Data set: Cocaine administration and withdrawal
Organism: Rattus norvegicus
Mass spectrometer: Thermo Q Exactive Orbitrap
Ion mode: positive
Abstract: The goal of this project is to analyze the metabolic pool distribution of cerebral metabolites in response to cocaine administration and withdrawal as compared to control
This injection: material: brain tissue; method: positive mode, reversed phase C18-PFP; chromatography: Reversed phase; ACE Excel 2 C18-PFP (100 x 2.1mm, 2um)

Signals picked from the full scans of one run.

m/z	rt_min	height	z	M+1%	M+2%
258.1	1.38	7.7e4	-	-	-
218.1	1.38	6.0e4	-	-	-
331.1	1.38	4.6e4	-	-	-
141.2	1.38	4.5e4	-	-	-
236.1	1.38	4.2e4	-	-	-
226.2	1.38	3.9e4	-	-	-
354.6	1.38	3.5e4	-	-	-
311.1	1.38	6.1e4	-	-	-
288.2	1.38	4.9e4	-	-	-
402.0	1.38	3.7e4	1	30	23
159.2	1.38	3.4e4	-	-	-
364.8	1.39	1.5e5	-	-	-
357.1	1.39	7.6e4	1	27	-
288.8	1.39	6.8e4	1	23	-
485.8	1.39	6.6e4	-	-	-
346.1	1.40	1.6e5	1	22	-
230.3	1.40	1.2e5	1	16	-
305.1	1.40	4.8e4	-	-	-
221.2	1.40	3.7e4	-	-	-
260.2	1.40	1.0e5	-	-	-
259.2	1.40	7.3e4	-	-	-
307.7	1.40	4.4e4	-	-	-
430.1	1.40	4.3e4	1	23	-
162.0	1.41	1.1e5	-	-	-
146.2	1.41	6.9e4	-	-	-
343.1	1.41	5.6e4	-	-	-
208.1	1.41	5.2e4	-	-	-
175.1	1.42	1.4e5	-	-	-
305.7	1.42	5.5e4	1	26	-
339.3	1.42	5.0e4	-	-	-
348.1	1.42	4.4e4	-	-	-
360.1	1.42	4.0e4	-	-	-
117.2	1.42	3.6e4	-	-	-
210.0	1.42	3.5e4	-	-	-
211.0	1.42	4.8e4	-	-	-
176.2	1.42	4.6e4	-	-	-
219.2	1.42	3.3e4	-	-	-
671.2	1.44	1.0e5	1	11	-
406.9	1.44	9.5e4	1	14	-
446.1	1.44	7.1e4	1	35	-
699.9	1.44	7.1e4	1	38	14
943.7	1.44	6.5e4	-	-	-
237.2	1.44	5.6e4	-	-	-
519.0	1.44	4.5e4	1	29	-
245.0	1.44	4.3e4	-	-	-
406.2	1.44	3.2e4	-	-	-
191.9	1.45	1.1e5	-	-	-
341.8	1.45	7.0e4	-	-	-
511.9	1.45	5.0e4	-	-	-
275.3	1.46	4.5e4	-	-	-
334.0	1.46	4.3e4	-	-	-
365.5	1.47	6.9e4	-	-	-
288.3	1.47	6.3e4	-	-	-
486.9	1.47	1.4e5	-	-	-
162.1	1.47	3.7e4	-	-	-
566.8	1.48	8.7e4	1	25	-
152.2	1.48	7.0e4	-	-	-
329.0	1.48	7.7e4	1	31	-
176.2	1.48	5.9e4	-	-	-
820.7	1.48	4.7e4	1	19	-
412.7	1.48	4.6e4	1	39	-
804.3	1.49	1.2e5	-	-	-
431.1	1.49	9.4e4	1	31	10
138.2	1.49	8.5e4	-	-	-
805.7	1.49	3.6e4	1	39	-
399.2	1.50	1.6e5	-	-	-
194.9	1.50	1.3e5	-	-	-
297.0	1.50	5.8e4	-	-	-
564.8	1.50	9.2e4	1	33	-
561.7	1.50	6.5e4	1	24	-
265.1	1.51	1.0e5	-	-	-
299.9	1.51	3.2e4	-	-	-
723.6	1.51	3.2e4	-	-	-
375.1	1.52	1.3e5	1	17	-
191.9	1.52	9.2e4	-	-	-
438.1	1.52	5.0e4	1	36	25
379.9	1.52	1.4e5	1	15	9
257.2	1.52	6.2e4	-	-	-
541.3	1.52	4.7e4	-	-	-
404.4	1.53	4.4e4	-	-	-
249.0	1.53	4.2e4	-	-	-
275.3	1.53	4.1e4	-	-	-
397.3	1.53	4.1e4	-	-	-
553.6	1.54	7.2e4	-	-	-
586.5	1.54	3.5e4	1	22	-
415.6	1.54	6.2e4	-	-	-
568.4	1.54	6.1e4	1	15	-
223.2	1.54	5.4e4	-	-	-
379.4	1.55	7.3e4	-	-	-
405.5	1.55	7.0e4	-	-	-
540.2	1.55	6.4e4	-	-	-
281.2	1.55	5.8e4	-	-	-
140.2	1.55	5.1e4	-	-	-
124.2	1.55	4.7e4	-	-	-
302.8	1.55	4.6e4	1	34	-
95.6	1.55	4.4e4	-	-	-
467.1	1.55	4.1e4	-	-	-
252.9	1.56	1.3e5	1	20	-
318.1	1.56	3.3e4	-	-	-
302.4	1.56	3.2e4	-	-	-
